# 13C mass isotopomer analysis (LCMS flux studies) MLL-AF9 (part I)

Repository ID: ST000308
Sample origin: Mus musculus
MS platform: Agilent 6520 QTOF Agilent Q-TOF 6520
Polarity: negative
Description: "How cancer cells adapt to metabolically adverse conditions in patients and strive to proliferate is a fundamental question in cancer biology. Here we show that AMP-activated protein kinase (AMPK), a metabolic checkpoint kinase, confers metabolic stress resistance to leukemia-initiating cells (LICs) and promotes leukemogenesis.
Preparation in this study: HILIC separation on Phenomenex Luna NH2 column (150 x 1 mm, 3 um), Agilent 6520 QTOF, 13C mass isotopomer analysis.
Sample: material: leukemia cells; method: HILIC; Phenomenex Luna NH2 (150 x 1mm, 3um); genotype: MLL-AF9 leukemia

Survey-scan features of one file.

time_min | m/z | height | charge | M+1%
4.36 | 782.539 | 1.4e3 | - | -
4.37 | 659.198 | 4.2e3 | - | -
4.37 | 793.307 | 2.5e3 | 1 | 73
4.37 | 527.143 | 2.1e3 | - | -
4.37 | 408.156 | 1.8e3 | - | -
4.37 | 760.515 | 1.7e3 | - | -
4.37 | 166.030 | 1.6e3 | - | -
4.37 | 481.170 | 1.5e3 | - | -
4.37 | 763.542 | 1.4e3 | - | -
4.39 | 879.559 | 2.5e3 | - | -
4.39 | 223.028 | 1.4e3 | - | -
4.39 | 311.141 | 1.3e3 | - | -
4.41 | 793.520 | 2.4e3 | - | -
4.41 | 93.034 | 1.5e3 | - | -
4.42 | 143.107 | 5.8e3 | 1 | 12
4.42 | 345.097 | 3.9e3 | - | -
4.42 | 779.481 | 1.5e3 | - | -
4.42 | 794.539 | 1.3e3 | - | -
4.44 | 601.232 | 3.8e3 | - | -
4.44 | 659.541 | 3.4e3 | - | -
4.44 | 805.487 | 2.6e3 | - | -
4.44 | 481.175 | 1.6e3 | - | -
4.44 | 661.199 | 1.4e3 | - | -
4.44 | 213.147 | 1.2e3 | - | -
4.46 | 526.144 | 3.9e3 | - | -
4.46 | 117.034 | 1.7e3 | - | -
4.47 | 272.101 | 2.0e3 | - | -
4.47 | 539.142 | 1.9e3 | - | -
4.49 | 719.215 | 2.5e3 | - | -
4.49 | 903.559 | 2.2e3 | 1 | 54
4.49 | 445.129 | 1.4e3 | - | -
4.49 | 703.534 | 1.4e3 | - | -
4.51 | 882.525 | 2.3e3 | - | -
4.51 | 543.103 | 1.6e3 | - | -
4.51 | 818.619 | 1.5e3 | - | -
4.51 | 272.104 | 1.5e3 | - | -
4.52 | 760.515 | 1.5e3 | - | -
4.52 | 853.273 | 1.3e3 | - | -
4.54 | 762.564 | 2.8e3 | - | -
4.54 | 545.451 | 1.4e3 | - | -
4.56 | 720.217 | 1.5e3 | - | -
4.56 | 553.195 | 1.5e3 | - | -
4.56 | 419.087 | 1.4e3 | - | -
4.56 | 794.303 | 1.4e3 | - | -
4.56 | 493.340 | 1.4e3 | - | -
4.59 | 881.522 | 3.9e3 | - | -
4.59 | 291.096 | 1.7e3 | - | -
4.59 | 905.569 | 1.3e3 | - | -
4.59 | 868.553 | 1.3e3 | - | -
4.61 | 147.044 | 4.9e3 | - | -
4.61 | 544.449 | 3.0e3 | - | -
4.61 | 360.120 | 1.8e3 | - | -
4.61 | 347.087 | 1.5e3 | - | -
4.61 | 481.170 | 1.4e3 | - | -
4.62 | 491.340 | 5.9e3 | 1 | 45
4.62 | 701.549 | 1.4e3 | - | -
4.64 | 740.516 | 4.7e3 | 1 | 40
4.66 | 660.552 | 1.6e3 | - | -
4.67 | 345.101 | 3.7e3 | - | -
4.67 | 211.090 | 3.6e3 | - | -
4.67 | 239.072 | 2.1e3 | - | -
4.67 | 396.088 | 1.8e3 | - | -
4.67 | 159.101 | 1.8e3 | - | -
4.67 | 794.536 | 1.4e3 | - | -
4.69 | 272.100 | 1.7e3 | - | -
4.71 | 117.074 | 1.6e3 | - | -
4.71 | 468.161 | 1.5e3 | - | -
4.72 | 129.091 | 2.9e3 | - | -
4.72 | 171.100 | 1.8e3 | - | -
4.72 | 907.535 | 1.8e3 | - | -
4.74 | 842.546 | 2.0e3 | - | -
4.76 | 263.137 | 1.8e3 | - | -
4.77 | 130.083 | 3.0e3 | - | -
4.81 | 825.563 | 2.2e3 | - | -
4.82 | 765.518 | 2.2e3 | - | -
4.82 | 786.510 | 1.7e3 | - | -
4.82 | 293.173 | 1.4e3 | - | -
4.82 | 794.310 | 1.4e3 | - | -
4.84 | 831.505 | 2.0e3 | 1 | 57
4.84 | 661.532 | 1.3e3 | - | -
4.86 | 61.988 | 2.0e3 | - | -
4.86 | 571.473 | 1.8e3 | - | -
4.86 | 710.474 | 1.4e3 | - | -
4.89 | 145.086 | 3.6e3 | - | -
4.89 | 546.127 | 2.4e3 | 1 | 53
4.91 | 391.291 | 1.2e3 | - | -
4.92 | 818.535 | 3.6e3 | 1 | 59
4.92 | 941.493 | 1.3e3 | 1 | 66
4.94 | 501.414 | 2.9e3 | - | -
4.94 | 763.569 | 2.0e3 | - | -
4.94 | 662.223 | 1.4e3 | - | -
4.97 | 824.563 | 3.6e3 | - | -
4.97 | 649.298 | 2.5e3 | - | -
4.99 | 321.079 | 2.6e3 | - | -
4.99 | 468.152 | 2.3e3 | 1 | 39
4.99 | 141.016 | 1.9e3 | - | -
4.99 | 779.514 | 1.3e3 | - | -
5.01 | 867.544 | 3.9e3 | 1 | 63
5.01 | 915.480 | 1.6e3 | 1 | 61
5.01 | 757.550 | 1.5e3 | - | -
5.02 | 822.577 | 4.9e3 | - | -
5.02 | 686.475 | 2.3e3 | - | -
5.04 | 585.332 | 2.3e3 | - | -
5.04 | 724.507 | 2.0e3 | 1 | 60
5.04 | 811.501 | 1.8e3 | 1 | 63
5.04 | 211.084 | 1.3e3 | - | -
5.06 | 601.324 | 3.7e3 | - | -
5.06 | 571.468 | 2.1e3 | - | -
5.06 | 702.543 | 2.1e3 | - | -
5.06 | 557.308 | 1.9e3 | - | -
5.06 | 780.525 | 1.5e3 | - | -
5.07 | 778.528 | 2.7e3 | - | -
5.07 | 466.161 | 2.4e3 | - | -
5.11 | 781.494 | 3.0e3 | 1 | 43
5.11 | 823.577 | 2.6e3 | - | -
5.11 | 728.551 | 2.1e3 | - | -
5.11 | 619.433 | 1.6e3 | - | -
5.11 | 891.481 | 1.4e3 | - | -
5.12 | 764.542 | 2.9e3 | - | -
5.12 | 723.508 | 2.4e3 | - | -
5.12 | 569.272 | 2.2e3 | - | -
5.12 | 572.465 | 1.9e3 | - | -
5.12 | 758.557 | 1.6e3 | - | -
5.12 | 779.523 | 1.4e3 | - | -
5.14 | 846.634 | 3.0e3 | - | -
5.14 | 229.084 | 1.8e3 | - | -
5.14 | 844.553 | 1.7e3 | 1 | 52
5.16 | 753.541 | 3.5e3 | 1 | 65
5.16 | 810.514 | 2.5e3 | - | -
5.16 | 130.085 | 1.7e3 | - | -
5.16 | 131.070 | 1.5e3 | - | -
5.16 | 826.558 | 1.5e3 | 1 | 49
5.16 | 388.824 | 1.3e3 | - | -
5.17 | 570.467 | 4.1e3 | - | -
5.17 | 204.983 | 1.8e3 | - | -
5.17 | 657.275 | 1.3e3 | - | -
5.19 | 264.057 | 5.7e3 | 1 | 19
5.19 | 648.468 | 2.2e3 | - | -
5.19 | 214.064 | 2.1e3 | - | -
5.19 | 794.570 | 1.5e3 | - | -
5.19 | 88.040 | 1.4e3 | - | -
5.21 | 660.566 | 1.5e3 | - | -
5.21 | 281.247 | 1.4e3 | - | -
5.22 | 595.287 | 3.3e3 | - | -
5.22 | 239.075 | 3.2e3 | - | -
5.22 | 864.574 | 2.7e3 | - | -
5.22 | 98.007 | 2.3e3 | - | -
5.22 | 289.061 | 1.9e3 | - | -
5.22 | 674.488 | 1.4e3 | 1 | 60
5.22 | 813.506 | 1.4e3 | - | -
5.24 | 797.522 | 4.5e3 | 1 | 56
5.24 | 837.535 | 1.7e3 | - | -
5.24 | 457.169 | 1.5e3 | - | -
5.26 | 170.076 | 2.0e3 | - | -
5.26 | 466.166 | 1.9e3 | - | -
5.26 | 829.287 | 1.6e3 | 1 | 64
5.26 | 848.637 | 1.6e3 | - | -
5.26 | 149.986 | 1.4e3 | - | -
5.26 | 586.341 | 1.3e3 | - | -
5.26 | 261.056 | 1.3e3 | - | -
5.26 | 516.151 | 1.2e3 | - | -
5.27 | 841.547 | 4.4e3 | - | -
5.27 | 583.323 | 2.0e3 | 1 | 33
5.27 | 865.571 | 1.6e3 | - | -
5.27 | 713.188 | 1.3e3 | - | -
5.29 | 866.563 | 2.3e3 | - | -
5.29 | 796.530 | 1.7e3 | - | -
5.29 | 229.081 | 1.3e3 | - | -
5.31 | 327.028 | 1.6e3 | - | -
5.31 | 701.514 | 1.2e3 | - | -
5.32 | 572.291 | 3.5e3 | - | -
5.32 | 585.336 | 2.5e3 | - | -
5.32 | 862.544 | 1.3e3 | - | -
5.34 | 116.067 | 2.4e3 | - | -
5.36 | 546.464 | 5.7e3 | 1 | 44
5.36 | 552.482 | 1.7e3 | - | -
5.36 | 756.546 | 1.4e3 | - | -
5.36 | 779.536 | 1.3e3 | - | -
5.36 | 554.487 | 1.2e3 | - | -
5.37 | 227.138 | 1.5e3 | - | -
5.37 | 573.293 | 1.2e3 | - | -
5.41 | 548.466 | 3.1e3 | 1 | 42
5.41 | 242.176 | 1.6e3 | - | -
5.42 | 515.149 | 2.5e3 | - | -
5.42 | 369.237 | 1.8e3 | - | -
5.42 | 550.475 | 1.7e3 | - | -
5.42 | 804.544 | 1.3e3 | - | -
5.46 | 115.070 | 5.4e3 | - | -
5.47 | 136.033 | 4.9e3 | - | -
5.49 | 660.565 | 1.6e3 | - | -
5.51 | 801.559 | 2.5e3 | - | -
5.51 | 847.642 | 1.8e3 | - | -
5.51 | 395.093 | 1.6e3 | - | -
5.51 | 345.097 | 1.5e3 | - | -
5.52 | 820.603 | 1.4e3 | - | -
5.56 | 777.550 | 2.4e3 | - | -
5.57 | 466.161 | 1.9e3 | - | -
5.57 | 690.529 | 1.7e3 | - | -
5.59 | 256.235 | 1.3e3 | - | -
5.61 | 682.591 | 2.6e3 | - | -
